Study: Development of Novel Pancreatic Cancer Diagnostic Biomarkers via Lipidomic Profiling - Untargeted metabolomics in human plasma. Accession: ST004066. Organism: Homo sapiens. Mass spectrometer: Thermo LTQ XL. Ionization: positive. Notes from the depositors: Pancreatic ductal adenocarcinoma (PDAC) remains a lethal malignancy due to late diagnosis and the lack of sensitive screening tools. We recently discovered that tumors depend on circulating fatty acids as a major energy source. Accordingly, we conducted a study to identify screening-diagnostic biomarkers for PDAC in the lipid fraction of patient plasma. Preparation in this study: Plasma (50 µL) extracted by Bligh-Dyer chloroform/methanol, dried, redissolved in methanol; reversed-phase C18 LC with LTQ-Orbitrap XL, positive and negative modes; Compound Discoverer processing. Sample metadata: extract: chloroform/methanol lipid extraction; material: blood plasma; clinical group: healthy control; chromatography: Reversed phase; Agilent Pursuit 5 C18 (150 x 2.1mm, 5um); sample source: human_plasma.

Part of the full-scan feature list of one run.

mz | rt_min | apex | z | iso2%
121.122 | 0.19 | 4.8e7 | - | -
121.122 | 0.56 | 5.3e7 | - | -
121.122 | 0.64 | 5.2e7 | - | -
121.122 | 0.68 | 4.8e7 | - | -
121.122 | 0.84 | 5.0e7 | - | -
260.192 | 1.01 | 4.7e5 | - | -
121.122 | 1.03 | 5.8e7 | - | -
62.068 | 1.03 | 7.1e5 | - | -
199.168 | 1.03 | 7.6e5 | - | -
61.039 | 1.07 | 1.8e6 | - | -
203.052 | 1.08 | 7.0e6 | - | -
80.947 | 1.08 | 2.2e6 | - | -
114.066 | 1.08 | 2.1e6 | - | -
96.921 | 1.08 | 1.4e6 | - | -
116.070 | 1.13 | 1.9e6 | - | -
301.140 | 1.14 | 9.5e6 | 1 | -
118.086 | 1.14 | 4.9e6 | - | -
83.046 | 1.15 | 1.3e7 | - | -
281.171 | 1.15 | 2.1e6 | - | -
140.068 | 1.15 | 2.0e6 | - | -
136.047 | 1.15 | 1.5e6 | - | -
90.976 | 1.18 | 4.6e6 | - | -
83.021 | 1.19 | 1.9e6 | - | -
317.114 | 1.19 | 2.5e6 | - | -
157.083 | 1.19 | 1.9e6 | - | -
219.026 | 1.20 | 2.1e6 | - | -
106.950 | 1.21 | 1.7e6 | - | -
158.963 | 1.23 | 3.3e6 | - | -
226.951 | 1.23 | 2.4e6 | - | -
242.924 | 1.23 | 1.6e6 | - | -
414.214 | 1.26 | 1.2e6 | - | -
132.101 | 1.27 | 9.9e6 | - | -
166.085 | 1.30 | 3.3e6 | - | -
245.135 | 1.33 | 2.3e6 | - | -
145.017 | 1.37 | 1.6e6 | - | -
205.075 | 1.40 | 1.7e6 | - | -
229.140 | 1.47 | 5.5e6 | - | -
207.158 | 1.47 | 4.9e6 | - | -
163.132 | 1.47 | 4.3e6 | - | -
185.114 | 1.47 | 2.5e6 | - | -
359.202 | 1.50 | 2.3e6 | - | -
391.229 | 1.50 | 1.9e6 | - | -
205.079 | 1.50 | 1.3e6 | - | -
103.111 | 1.64 | 2.6e7 | - | -
61.064 | 1.64 | 1.5e7 | - | -
121.122 | 1.65 | 5.6e7 | 1 | -
393.285 | 1.65 | 2.0e7 | 1 | -
398.240 | 1.65 | 1.1e7 | 1 | -
79.075 | 1.65 | 5.9e6 | - | -
377.262 | 1.69 | 8.8e6 | - | -
376.258 | 1.73 | 3.9e7 | - | -
314.232 | 1.83 | 9.2e5 | - | -
121.122 | 1.88 | 5.0e7 | - | -
205.074 | 1.92 | 1.9e6 | - | -
135.101 | 1.96 | 9.5e5 | - | -
145.017 | 1.98 | 1.5e6 | - | -
316.247 | 2.07 | 1.8e6 | - | -
189.096 | 2.08 | 7.5e5 | - | -
121.122 | 2.12 | 5.8e7 | - | -
104.115 | 2.12 | 1.9e6 | - | -
83.046 | 2.12 | 8.8e5 | - | -
260.236 | 2.23 | 4.1e6 | 1 | -
62.068 | 2.39 | 6.1e5 | - | -
121.122 | 2.43 | 5.1e7 | - | -
199.168 | 2.43 | 1.3e6 | - | -
245.174 | 2.54 | 6.7e5 | - | -
274.273 | 2.65 | 1.4e6 | - | -
121.122 | 2.67 | 5.1e7 | - | -
302.143 | 2.67 | 1.2e6 | - | -
83.046 | 2.67 | 7.6e5 | - | -
135.101 | 2.78 | 7.1e5 | - | -
288.289 | 2.81 | 2.4e6 | - | -
313.142 | 2.86 | 1.2e6 | - | -
259.190 | 2.87 | 2.4e7 | 1 | -
281.171 | 2.87 | 1.1e7 | 1 | -
276.216 | 2.87 | 2.0e6 | - | -
185.117 | 2.88 | 2.0e6 | - | -
260.236 | 2.93 | 4.4e6 | - | -
279.158 | 2.96 | 2.2e7 | 1 | -
301.140 | 2.96 | 1.1e7 | 1 | -
205.085 | 2.96 | 5.1e6 | - | -
149.023 | 2.96 | 2.6e6 | - | -
205.074 | 2.96 | 1.1e6 | - | -
415.291 | 3.05 | 1.5e6 | - | -
393.310 | 3.05 | 2.8e7 | 1 | -
288.289 | 3.08 | 2.2e6 | - | -
290.283 | 3.13 | 4.2e6 | - | -
358.294 | 3.14 | 1.5e6 | - | -
309.202 | 3.24 | 2.5e7 | - | -
199.169 | 3.26 | 6.5e7 | 1 | -
287.221 | 3.26 | 4.5e7 | 1 | -
304.247 | 3.26 | 2.2e7 | 1 | -
111.116 | 3.26 | 1.5e7 | - | -
310.206 | 3.26 | 4.2e6 | - | -
121.122 | 3.37 | 3.7e7 | - | -
281.171 | 3.37 | 1.2e6 | - | -
149.023 | 3.38 | 1.8e6 | - | -
468.307 | 3.47 | 1.4e6 | - | -
542.322 | 3.48 | 1.1e6 | - | -
494.323 | 3.61 | 2.1e6 | - | -
568.338 | 3.72 | 1.1e6 | - | -
544.338 | 3.73 | 1.5e6 | - | -
316.320 | 3.73 | 1.1e6 | - | -
520.338 | 3.78 | 1.1e7 | 1 | -
542.319 | 3.78 | 8.7e5 | - | -
288.267 | 3.90 | 1.3e6 | - | -
214.252 | 3.90 | 1.2e6 | - | -
281.171 | 3.90 | 6.6e5 | - | -
518.319 | 3.94 | 1.4e6 | - | -
496.337 | 3.98 | 2.2e7 | 1 | 4
522.353 | 4.06 | 7.6e6 | 1 | -
230.247 | 4.06 | 6.1e6 | 1 | -
544.335 | 4.08 | 8.0e5 | - | -
318.314 | 4.15 | 1.5e6 | - | -
365.301 | 4.16 | 2.0e6 | - | -
316.320 | 4.16 | 1.8e6 | - | -
480.343 | 4.16 | 1.1e6 | - | -
326.312 | 4.16 | 9.4e5 | - | -
256.262 | 4.18 | 4.9e6 | - | -
325.309 | 4.18 | 4.4e6 | - | -
343.319 | 4.18 | 2.7e6 | - | -
510.353 | 4.20 | 9.2e5 | - | -
301.140 | 4.24 | 3.8e6 | - | -
482.358 | 4.24 | 1.1e6 | - | -
104.114 | 4.24 | 7.7e5 | - | -
282.278 | 4.26 | 2.8e6 | - | -
269.225 | 4.28 | 1.1e6 | - | -
228.231 | 4.28 | 5.0e6 | - | -
270.278 | 4.28 | 1.1e6 | - | -
346.273 | 4.31 | 1.3e6 | - | -
104.115 | 4.31 | 7.3e5 | - | -
281.171 | 4.33 | 5.8e5 | - | -
283.273 | 4.37 | 9.0e6 | 1 | -
337.281 | 4.37 | 3.7e6 | - | -
524.368 | 4.40 | 1.4e7 | 1 | -
546.351 | 4.40 | 1.1e7 | 1 | -
104.114 | 4.45 | 6.9e5 | - | -
298.309 | 4.47 | 6.1e6 | 1 | -
242.247 | 4.52 | 1.1e6 | - | -
270.278 | 4.53 | 5.9e6 | 1 | -
292.260 | 4.53 | 8.6e5 | - | -
324.325 | 4.56 | 8.0e5 | - | -
281.171 | 4.56 | 6.3e5 | - | -
325.309 | 4.62 | 9.0e5 | - | -
413.265 | 4.63 | 8.7e6 | 1 | -
284.294 | 4.63 | 6.0e6 | - | -
391.283 | 4.65 | 2.7e7 | 1 | -
149.023 | 4.65 | 2.0e6 | - | -
424.341 | 4.67 | 2.2e6 | - | -
473.316 | 4.69 | 1.9e6 | - | -
310.309 | 4.69 | 1.9e7 | 1 | -
371.315 | 4.69 | 4.8e6 | - | -
332.291 | 4.70 | 7.5e6 | 1 | -
393.297 | 4.71 | 1.7e6 | - | -
312.325 | 4.73 | 3.6e6 | - | -
298.309 | 4.75 | 2.1e6 | - | -
256.262 | 4.76 | 2.2e7 | 1 | -
230.247 | 4.77 | 5.5e5 | - | -
281.171 | 4.78 | 5.5e5 | - | -
122.125 | 4.81 | 1.1e6 | - | -
244.262 | 4.81 | 7.7e5 | - | -
336.325 | 4.81 | 2.0e6 | - | -
365.312 | 4.81 | 6.0e5 | - | -
311.304 | 4.83 | 9.6e6 | 1 | -
312.324 | 4.84 | 1.1e6 | - | -
199.168 | 4.86 | 5.2e5 | - | -
325.309 | 4.90 | 3.8e5 | - | -
324.325 | 4.91 | 3.7e5 | - | -
326.340 | 4.94 | 1.2e7 | 1 | -
104.114 | 4.94 | 5.0e5 | - | -
280.262 | 4.96 | 8.1e5 | - | -
282.278 | 4.98 | 4.4e5 | - | -
280.175 | 4.99 | 9.8e5 | - | -
270.278 | 5.00 | 2.1e6 | - | -
298.309 | 5.02 | 9.8e6 | 1 | -
320.291 | 5.02 | 1.1e6 | - | -
352.356 | 5.04 | 1.4e6 | - | -
301.140 | 5.05 | 2.7e6 | 1 | -
281.171 | 5.05 | 5.8e5 | - | -
340.356 | 5.05 | 5.6e5 | - | -
312.325 | 5.09 | 1.3e6 | - | -
280.161 | 5.10 | 1.1e6 | - | -
338.341 | 5.13 | 3.6e7 | 1 | 3
360.322 | 5.13 | 1.1e7 | 1 | -
675.674 | 5.13 | 3.1e6 | 1 | -
457.340 | 5.14 | 1.9e6 | - | -
435.358 | 5.16 | 1.1e7 | 1 | -
323.234 | 5.16 | 9.8e5 | - | -
340.356 | 5.24 | 6.3e6 | 1 | -
407.384 | 5.24 | 2.4e6 | - | -
391.283 | 5.26 | 1.2e6 | - | -
366.321 | 5.26 | 1.1e6 | - | -
284.293 | 5.27 | 2.4e7 | 1 | -
280.161 | 5.32 | 1.4e6 | - | -
298.309 | 5.32 | 1.0e6 | - | -
149.023 | 5.32 | 9.0e5 | - | -
205.085 | 5.32 | 1.5e6 | - | -
340.320 | 5.32 | 8.0e5 | - | -
195.035 | 5.34 | 6.3e5 | - | -
372.291 | 5.43 | 5.6e5 | - | -
